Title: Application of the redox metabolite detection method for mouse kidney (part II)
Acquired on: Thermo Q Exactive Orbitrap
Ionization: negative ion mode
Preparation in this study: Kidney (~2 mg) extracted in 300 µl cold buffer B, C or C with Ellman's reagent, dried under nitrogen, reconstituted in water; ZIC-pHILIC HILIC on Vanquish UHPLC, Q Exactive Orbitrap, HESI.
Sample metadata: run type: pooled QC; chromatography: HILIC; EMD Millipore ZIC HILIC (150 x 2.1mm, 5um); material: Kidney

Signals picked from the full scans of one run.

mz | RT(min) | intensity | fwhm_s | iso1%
305.030 | 5.97 | 2.3e5 | 25 | -
149.047 | 5.97 | 2.0e5 | 24 | -
160.098 | 5.97 | 1.6e5 | 19 | -
120.038 | 5.97 | 1.1e5 | 9 | -
176.057 | 5.97 | 9.9e4 | 6 | -
281.015 | 5.97 | 8.9e4 | 4 | -
308.045 | 5.97 | 7.8e4 | 21 | -
470.190 | 5.99 | 3.2e5 | 16 | -
268.071 | 6.00 | 4.8e5 | 16 | -
150.017 | 6.00 | 3.6e5 | 10 | -
137.025 | 6.00 | 3.5e5 | 10 | -
557.138 | 6.00 | 3.4e5 | 19 | -
147.066 | 6.00 | 3.0e5 | 12 | -
126.905 | 6.00 | 3.0e5 | 10 | -
344.036 | 6.00 | 2.5e5 | 6 | -
442.094 | 6.00 | 1.8e5 | 14 | -
133.014 | 6.00 | 1.8e5 | 40 | -
385.157 | 6.00 | 1.6e5 | 12 | -
139.999 | 6.00 | 1.6e5 | 10 | -
652.236 | 6.00 | 1.5e5 | 9 | 27
322.115 | 6.00 | 1.4e5 | 7 | -
160.950 | 6.00 | 1.4e5 | 81 | -
307.067 | 6.00 | 1.2e5 | 7 | -
130.931 | 6.00 | 1.2e5 | 24 | -
331.072 | 6.00 | 1.2e5 | 9 | -
139.051 | 6.00 | 1.1e5 | 10 | -
318.933 | 6.00 | 1.1e5 | 6 | -
265.119 | 6.00 | 8.9e4 | 9 | -
281.115 | 6.00 | 8.7e4 | 10 | -
103.040 | 6.02 | 4.6e5 | 15 | -
136.028 | 6.02 | 4.3e5 | 18 | -
395.060 | 6.02 | 1.9e5 | 25 | -
467.087 | 6.02 | 1.4e5 | 3 | -
459.101 | 6.02 | 1.4e5 | 15 | -
452.593 | 6.02 | 1.3e5 | 10 | -
387.822 | 6.02 | 1.1e5 | 5 | -
215.838 | 6.02 | 1.1e5 | 13 | -
229.083 | 6.02 | 1.0e5 | 6 | -
475.352 | 6.02 | 9.5e4 | 10 | -
245.030 | 6.02 | 9.4e4 | 10 | -
228.013 | 6.02 | 8.4e4 | 9 | -
471.193 | 6.02 | 8.3e4 | 16 | -
394.993 | 6.04 | 1.0e5 | 10 | -
441.091 | 6.05 | 7.9e5 | 16 | -
137.105 | 6.05 | 6.9e5 | 15 | -
406.135 | 6.05 | 3.5e5 | 13 | -
244.094 | 6.05 | 3.1e5 | 13 | -
100.053 | 6.05 | 1.6e5 | 6 | -
144.002 | 6.05 | 1.4e5 | 21 | -
205.160 | 6.05 | 1.2e5 | 108 | -
458.117 | 6.05 | 1.1e5 | 11 | -
185.118 | 6.05 | 8.0e4 | 13 | -
276.018 | 6.05 | 7.8e4 | 15 | -
285.146 | 6.07 | 1.3e5 | 10 | -
283.069 | 6.07 | 2.8e5 | 14 | -
131.035 | 6.07 | 1.2e5 | 33 | -
207.051 | 6.07 | 9.6e4 | 13 | -
194.075 | 6.07 | 9.2e4 | 10 | -
164.072 | 6.07 | 8.0e4 | 7 | -
298.070 | 6.07 | 7.8e4 | 13 | -
113.991 | 6.07 | 7.8e4 | 24 | -
240.124 | 6.07 | 7.8e4 | 12 | -
201.113 | 6.10 | 9.0e5 | 15 | 16
100.053 | 6.10 | 2.8e5 | 12 | -
463.072 | 6.10 | 1.9e5 | 15 | -
290.088 | 6.10 | 1.8e5 | 14 | -
88.040 | 6.10 | 1.3e5 | 16 | -
129.014 | 6.10 | 9.6e4 | 9 | -
356.129 | 6.10 | 9.1e4 | 12 | -
429.152 | 6.11 | 9.7e4 | 19 | -
102.020 | 6.12 | 5.8e5 | 35 | -
124.988 | 6.12 | 3.5e5 | 16 | -
194.991 | 6.12 | 3.3e5 | 37 | -
185.112 | 6.12 | 2.5e5 | 269 | -
340.071 | 6.12 | 2.0e5 | 12 | -
373.023 | 6.12 | 1.7e5 | 9 | -
424.580 | 6.12 | 1.3e5 | 20 | -
173.540 | 6.12 | 1.3e5 | 18 | -
186.023 | 6.12 | 1.2e5 | 19 | -
382.063 | 6.12 | 1.1e5 | 25 | -
142.033 | 6.12 | 1.1e5 | 15 | -
393.073 | 6.12 | 1.0e5 | 16 | -
130.023 | 6.14 | 7.9e5 | 35 | -
389.013 | 6.14 | 2.8e5 | 14 | 16
203.020 | 6.14 | 2.0e5 | 21 | -
134.082 | 6.14 | 1.8e5 | 21 | -
112.012 | 6.14 | 1.4e5 | 37 | -
339.058 | 6.14 | 1.4e5 | 15 | -
422.040 | 6.14 | 1.1e5 | 13 | -
273.025 | 6.14 | 1.0e5 | 12 | -
365.055 | 6.14 | 9.2e4 | 9 | -
440.051 | 6.16 | 8.8e4 | 13 | -
154.058 | 6.17 | 4.0e5 | 18 | -
318.047 | 6.17 | 2.2e5 | 13 | -
216.088 | 6.17 | 1.5e5 | 16 | -
88.988 | 6.17 | 1.5e5 | 38 | -
305.063 | 6.17 | 1.4e5 | 14 | -
320.162 | 6.17 | 1.1e5 | 10 | 26
495.120 | 6.17 | 1.1e5 | 19 | -
156.030 | 6.17 | 9.4e4 | 32 | -
145.014 | 6.19 | 9.0e5 | 35 | -
364.053 | 6.19 | 5.5e5 | 19 | -
83.014 | 6.19 | 4.2e5 | 43 | -
379.100 | 6.19 | 3.1e5 | 12 | -
361.089 | 6.19 | 1.6e5 | 7 | -
150.040 | 6.19 | 1.4e5 | 18 | -
339.049 | 6.19 | 1.1e5 | 19 | -
357.060 | 6.19 | 9.9e4 | 13 | -
112.004 | 6.19 | 8.4e4 | 7 | -
287.005 | 6.19 | 8.0e4 | 9 | -
141.019 | 6.19 | 8.0e4 | 19 | -
126.020 | 6.22 | 4.8e5 | 16 | -
175.025 | 6.22 | 4.2e5 | 38 | -
191.039 | 6.22 | 1.9e5 | 31 | -
146.028 | 6.22 | 1.2e5 | 24 | -
369.008 | 6.22 | 1.1e5 | 20 | -
129.014 | 6.22 | 1.0e5 | 19 | -
322.060 | 6.22 | 9.4e4 | 11 | -
156.013 | 6.22 | 9.3e4 | 9 | -
146.547 | 6.22 | 8.1e4 | 7 | -
127.004 | 6.24 | 5.7e5 | 22 | -
225.065 | 6.24 | 1.2e5 | 19 | -
254.698 | 6.27 | 9.3e5 | 31 | 38
321.047 | 6.27 | 1.3e5 | 28 | -
256.020 | 6.27 | 9.6e4 | 4 | -
157.014 | 6.27 | 8.7e4 | 15 | -
215.093 | 6.27 | 8.6e4 | 18 | -
338.073 | 6.29 | 2.6e5 | 15 | -
479.044 | 6.29 | 8.2e5 | 16 | 21
432.085 | 6.29 | 5.6e5 | 21 | 37
159.030 | 6.29 | 4.4e5 | 16 | -
361.042 | 6.29 | 3.9e5 | 14 | -
340.104 | 6.29 | 3.5e5 | 15 | 17
229.959 | 6.29 | 2.4e5 | 25 | 13
202.109 | 6.29 | 1.2e5 | 18 | -
204.034 | 6.29 | 1.2e5 | 13 | -
130.999 | 6.29 | 1.2e5 | 27 | -
341.037 | 6.29 | 1.1e5 | 18 | -
256.992 | 6.29 | 9.7e4 | 26 | -
159.078 | 6.29 | 9.2e4 | 24 | -
255.062 | 6.29 | 8.2e4 | 10 | -
305.045 | 6.32 | 7.1e5 | 16 | -
169.014 | 6.32 | 5.8e5 | 16 | 9
186.017 | 6.32 | 5.2e5 | 16 | -
251.516 | 6.32 | 3.0e5 | 12 | 24
239.018 | 6.32 | 2.0e5 | 12 | -
148.033 | 6.32 | 1.7e5 | 44 | -
865.183 | 6.32 | 1.4e5 | 21 | -
384.062 | 6.32 | 1.2e5 | 17 | 28
459.601 | 6.32 | 1.0e5 | 6 | -
123.999 | 6.32 | 8.2e4 | 37 | -
155.993 | 6.32 | 7.9e4 | 24 | -
504.039 | 6.34 | 7.1e5 | 15 | 23
173.057 | 6.34 | 1.2e5 | 28 | -
148.986 | 6.34 | 1.1e5 | 15 | -
318.022 | 6.34 | 8.8e4 | 14 | -
366.105 | 6.34 | 8.4e4 | 18 | -
146.046 | 6.37 | 6.7e5 | 18 | -
189.029 | 6.37 | 1.8e5 | 16 | -
118.015 | 6.37 | 8.7e4 | 44 | -
226.997 | 6.39 | 8.1e5 | 29 | 7
189.041 | 6.39 | 7.1e5 | 16 | -
161.009 | 6.39 | 6.3e5 | 19 | -
359.002 | 6.39 | 5.3e5 | 14 | 15
353.037 | 6.39 | 3.1e5 | 15 | 16
249.055 | 6.39 | 2.7e5 | 17 | -
478.990 | 6.39 | 1.9e5 | 19 | 22
137.036 | 6.39 | 1.7e5 | 19 | -
185.969 | 6.39 | 1.6e5 | 22 | -
529.071 | 6.39 | 1.3e5 | 13 | -
223.005 | 6.39 | 9.5e4 | 16 | 28
418.184 | 6.39 | 8.3e4 | 15 | -
198.954 | 6.39 | 8.3e4 | 13 | -
401.058 | 6.41 | 2.5e5 | 40 | -
100.004 | 6.41 | 9.4e4 | 29 | -
392.048 | 6.41 | 8.2e4 | 24 | -
359.039 | 6.46 | 1.6e5 | 15 | 16
129.024 | 6.49 | 9.7e4 | 15 | -
385.052 | 6.49 | 9.3e4 | 39 | -
99.045 | 6.49 | 8.4e4 | 43 | -
136.040 | 6.51 | 6.7e5 | 19 | -
421.183 | 6.51 | 2.9e5 | 20 | 24
249.150 | 6.51 | 1.0e5 | 124 | -
207.051 | 6.51 | 8.2e4 | 21 | -
388.059 | 6.53 | 1.0e5 | 13 | -
154.051 | 6.54 | 2.6e5 | 24 | -
191.010 | 6.54 | 1.5e5 | 12 | -
390.037 | 6.56 | 1.8e5 | 18 | -
836.156 | 6.56 | 1.0e5 | 18 | -
110.985 | 6.56 | 1.0e5 | 16 | -
381.021 | 6.56 | 9.5e4 | 16 | -
216.099 | 6.56 | 9.5e4 | 16 | -
143.035 | 6.56 | 9.3e4 | 34 | -
258.044 | 6.56 | 8.6e4 | 7 | 38
288.996 | 6.56 | 8.5e4 | 15 | -
404.168 | 6.56 | 8.5e4 | 15 | -
384.051 | 6.59 | 3.9e5 | 37 | -
155.046 | 6.59 | 3.8e5 | 19 | -
207.004 | 6.59 | 3.6e5 | 16 | -
242.078 | 6.59 | 3.4e5 | 18 | 9
199.098 | 6.59 | 2.1e5 | 28 | -
152.981 | 6.59 | 1.3e5 | 68 | -
295.885 | 6.59 | 1.2e5 | 24 | -
464.189 | 6.59 | 1.2e5 | 15 | 21
140.978 | 6.59 | 9.2e4 | 89 | -
418.073 | 6.61 | 8.3e4 | 4 | -
76.970 | 6.61 | 6.1e5 | 44 | -
189.088 | 6.61 | 3.3e5 | 24 | -
221.067 | 6.61 | 2.0e5 | 14 | -
399.032 | 6.61 | 1.2e5 | 11 | -
224.011 | 6.61 | 1.1e5 | 22 | -
107.934 | 6.61 | 9.9e4 | 88 | -
322.003 | 6.63 | 1.6e5 | 23 | -
417.572 | 6.64 | 2.3e5 | 16 | -
191.011 | 6.64 | 2.1e5 | 16 | -
131.024 | 6.64 | 1.6e5 | 28 | -
129.014 | 6.64 | 1.3e5 | 13 | -
412.110 | 6.64 | 1.3e5 | 30 | 20
158.046 | 6.64 | 1.1e5 | 19 | -
191.013 | 6.66 | 1.7e5 | 9 | -
392.037 | 6.66 | 1.1e5 | 18 | -
213.186 | 6.66 | 8.3e4 | 48 | -
363.075 | 6.66 | 7.8e4 | 16 | -
217.108 | 6.69 | 4.1e5 | 19 | 11
372.971 | 6.69 | 2.5e5 | 31 | -
217.016 | 6.69 | 1.0e5 | 27 | -
133.087 | 6.69 | 8.6e4 | 73 | -
405.029 | 6.71 | 2.2e5 | 18 | -
294.994 | 6.71 | 9.0e5 | 31 | -
391.033 | 6.71 | 8.3e5 | 21 | -
316.152 | 6.71 | 3.1e5 | 18 | 19
364.992 | 6.71 | 3.0e5 | 3 | -
293.997 | 6.71 | 2.8e5 | 24 | -
306.985 | 6.71 | 2.5e5 | 3 | -
260.133 | 6.71 | 2.0e5 | 16 | -
229.987 | 6.71 | 1.3e5 | 4 | -
586.993 | 6.71 | 1.2e5 | 4 | -
155.108 | 6.71 | 1.2e5 | 50 | -
350.110 | 6.71 | 1.1e5 | 16 | -
261.006 | 6.71 | 1.1e5 | 15 | -
96.985 | 6.71 | 9.9e4 | 105 | -
244.066 | 6.71 | 9.4e4 | 24 | -
426.937 | 6.71 | 9.3e4 | 4 | -
380.157 | 6.71 | 9.0e4 | 18 | -
390.049 | 6.71 | 8.6e4 | 3 | -
362.994 | 6.71 | 8.4e4 | 4 | -
293.114 | 6.74 | 3.9e5 | 18 | 22
164.065 | 6.74 | 2.0e5 | 21 | -
151.019 | 6.74 | 1.2e5 | 12 | -
153.030 | 6.74 | 1.2e5 | 24 | -
154.087 | 6.74 | 1.0e5 | 70 | -
151.032 | 6.74 | 9.8e4 | 7 | -
387.019 | 6.74 | 8.5e4 | 39 | -
267.099 | 6.74 | 8.4e4 | 23 | -
180.034 | 6.76 | 1.3e5 | 18 | -
129.024 | 6.76 | 1.1e5 | 7 | -
150.042 | 6.79 | 1.6e5 | 18 | -
151.033 | 6.79 | 1.3e5 | 7 | -
275.997 | 6.79 | 8.9e4 | 21 | -
333.019 | 6.81 | 4.6e5 | 19 | 16
343.054 | 6.81 | 3.8e5 | 19 | -
213.001 | 6.81 | 2.8e5 | 28 | -
242.028 | 6.81 | 2.2e5 | 18 | 18
222.098 | 6.81 | 1.3e5 | 15 | -
299.136 | 6.81 | 1.2e5 | 6 | -
116.072 | 6.84 | 8.0e5 | 6 | -
115.004 | 6.84 | 7.9e5 | 21 | -
187.098 | 6.84 | 3.8e5 | 22 | 10
325.042 | 6.84 | 3.3e5 | 16 | 13
152.023 | 6.84 | 2.9e5 | 18 | -
304.068 | 6.84 | 1.5e5 | 17 | -
289.029 | 6.84 | 1.2e5 | 12 | 5
185.155 | 6.84 | 9.3e4 | 101 | -
280.069 | 6.84 | 8.6e4 | 16 | -
249.055 | 6.86 | 3.0e5 | 19 | 15
108.020 | 6.86 | 1.2e5 | 19 | -
169.992 | 6.86 | 1.2e5 | 6 | -
229.987 | 6.86 | 9.0e4 | 3 | -
257.982 | 6.89 | 9.9e5 | 4 | 13
395.969 | 6.89 | 4.1e5 | 4 | -
396.961 | 6.89 | 2.0e5 | 4 | 25
149.046 | 6.89 | 1.9e5 | 21 | -
405.985 | 6.89 | 1.5e5 | 42 | -
233.030 | 6.89 | 1.4e5 | 12 | -
303.060 | 6.89 | 1.3e5 | 12 | -
151.020 | 6.89 | 1.2e5 | 7 | -
384.062 | 6.91 | 8.1e4 | 19 | -
153.999 | 6.91 | 2.1e5 | 9 | -
174.978 | 6.94 | 3.5e5 | 18 | -
192.034 | 6.94 | 3.2e5 | 33 | -
233.078 | 6.94 | 3.2e5 | 19 | -
354.063 | 6.94 | 1.6e5 | 13 | -
146.082 | 6.94 | 1.5e5 | 18 | -
102.056 | 6.94 | 1.3e5 | 51 | -
305.030 | 6.96 | 4.0e5 | 12 | 9
171.103 | 6.96 | 4.7e5 | 21 | -
327.012 | 6.96 | 2.4e5 | 15 | -
348.994 | 6.96 | 9.2e4 | 12 | -
298.093 | 6.96 | 8.0e4 | 12 | -
141.092 | 6.96 | 7.8e4 | 25 | -
214.971 | 6.99 | 8.5e4 | 12 | -
78.959 | 6.99 | 7.9e4 | 22 | -
173.057 | 7.01 | 3.1e5 | 15 | -
96.978 | 7.01 | 3.0e5 | 46 | -
128.072 | 7.01 | 1.3e5 | 16 | -
387.082 | 7.01 | 9.1e4 | 12 | -
143.046 | 7.03 | 2.1e5 | 22 | -
228.052 | 7.03 | 1.5e5 | 14 | -
356.033 | 7.03 | 1.5e5 | 15 | -
425.106 | 7.03 | 1.3e5 | 18 | -
135.031 | 7.03 | 1.2e5 | 9 | -
242.008 | 7.03 | 9.6e4 | 22 | -
168.078 | 7.06 | 6.7e5 | 18 | 8
285.998 | 7.06 | 3.2e5 | 19 | 11
175.072 | 7.06 | 3.2e5 | 16 | -
223.507 | 7.06 | 1.9e5 | 19 | -
255.019 | 7.06 | 1.1e5 | 25 | -
188.940 | 7.06 | 9.3e4 | 40 | -
275.041 | 7.06 | 8.2e4 | 17 | -
393.084 | 7.08 | 2.2e5 | 11 | 17
479.044 | 7.08 | 1.7e5 | 19 | -
132.067 | 7.08 | 1.1e5 | 19 | -
116.929 | 7.08 | 7.8e4 | 58 | -
317.975 | 7.11 | 4.1e5 | 17 | -
394.057 | 7.11 | 3.4e5 | 46 | -
172.958 | 7.11 | 3.3e5 | 83 | -
254.034 | 7.11 | 2.3e5 | 31 | -
237.041 | 7.11 | 1.2e5 | 13 | -
601.022 | 7.11 | 9.2e4 | 15 | 39
469.000 | 7.13 | 4.1e5 | 22 | -
106.996 | 7.13 | 2.7e5 | 25 | -
504.039 | 7.13 | 2.6e5 | 17 | 20
122.086 | 7.13 | 2.4e5 | 18 | -
302.161 | 7.13 | 1.9e5 | 15 | -
350.959 | 7.13 | 1.8e5 | 17 | 13
224.003 | 7.13 | 1.4e5 | 6 | -
159.030 | 7.13 | 1.2e5 | 21 | -
308.006 | 7.13 | 1.0e5 | 19 | -
112.023 | 7.13 | 9.6e4 | 19 | -
216.051 | 7.13 | 8.8e4 | 18 | -
490.982 | 7.13 | 7.9e4 | 18 | -
156.013 | 7.16 | 6.2e5 | 21 | -
142.033 | 7.16 | 4.8e5 | 22 | -
214.000 | 7.16 | 1.6e5 | 19 | -
138.968 | 7.16 | 1.6e5 | 22 | -
124.040 | 7.16 | 1.4e5 | 25 | -
198.995 | 7.16 | 1.4e5 | 22 | -
215.093 | 7.16 | 8.2e4 | 30 | -
344.986 | 7.18 | 3.5e5 | 17 | 16
152.035 | 7.18 | 1.6e5 | 27 | -
174.072 | 7.18 | 1.5e5 | 16 | -
140.035 | 7.18 | 1.5e5 | 24 | -
177.041 | 7.18 | 1.4e5 | 24 | -
294.027 | 7.18 | 1.1e5 | 19 | -
215.020 | 7.18 | 8.0e4 | 19 | -
204.034 | 7.21 | 6.5e5 | 24 | -
248.023 | 7.21 | 5.5e5 | 21 | -
242.080 | 7.21 | 4.3e5 | 16 | -
185.969 | 7.21 | 4.0e5 | 25 | -
305.045 | 7.21 | 2.0e5 | 16 | 17
446.985 | 7.21 | 1.5e5 | 19 | -
186.041 | 7.21 | 1.5e5 | 19 | -
308.081 | 7.21 | 8.3e4 | 15 | -
374.997 | 7.21 | 8.1e4 | 13 | -
392.574 | 7.23 | 3.1e5 | 15 | -
90.971 | 7.23 | 3.3e5 | 89 | -
124.023 | 7.23 | 1.7e5 | 18 | -
639.047 | 7.23 | 1.1e5 | 15 | -
72.970 | 7.23 | 8.3e4 | 93 | -
217.035 | 7.23 | 8.2e4 | 22 | -
185.082 | 7.23 | 7.9e4 | 18 | -
550.991 | 7.25 | 7.9e4 | 12 | -
114.056 | 7.26 | 8.4e5 | 6 | -
76.970 | 7.26 | 6.4e5 | 53 | -
231.955 | 7.26 | 2.2e5 | 21 | -
122.968 | 7.26 | 2.2e5 | 85 | -
895.047 | 7.26 | 1.5e5 | 13 | -
122.025 | 7.26 | 1.4e5 | 31 | -
235.170 | 7.26 | 1.4e5 | 12 | -
110.061 | 7.26 | 1.2e5 | 25 | -
437.087 | 7.26 | 1.1e5 | 13 | 12
304.981 | 7.28 | 2.2e5 | 17 | -
230.962 | 7.28 | 2.1e5 | 20 | -
806.136 | 7.28 | 2.1e5 | 16 | -
168.030 | 7.28 | 1.3e5 | 25 | -
87.131 | 7.28 | 1.2e5 | 16 | -
87.129 | 7.28 | 1.0e5 | 16 | -
88.988 | 7.28 | 1.0e5 | 36 | -
410.564 | 7.28 | 8.5e4 | 10 | -
130.015 | 7.31 | 8.3e5 | 9 | -
455.098 | 7.31 | 3.5e5 | 13 | 20
208.993 | 7.31 | 2.3e5 | 19 | -
561.031 | 7.31 | 2.2e5 | 13 | -
170.046 | 7.31 | 1.5e5 | 24 | -
320.043 | 7.31 | 9.6e4 | 12 | -
301.068 | 7.31 | 8.4e4 | 12 | -
293.702 | 7.33 | 7.6e5 | 14 | 33
883.126 | 7.33 | 5.1e5 | 15 | 38
786.160 | 7.33 | 3.2e5 | 16 | 23
302.055 | 7.33 | 1.2e5 | 11 | -
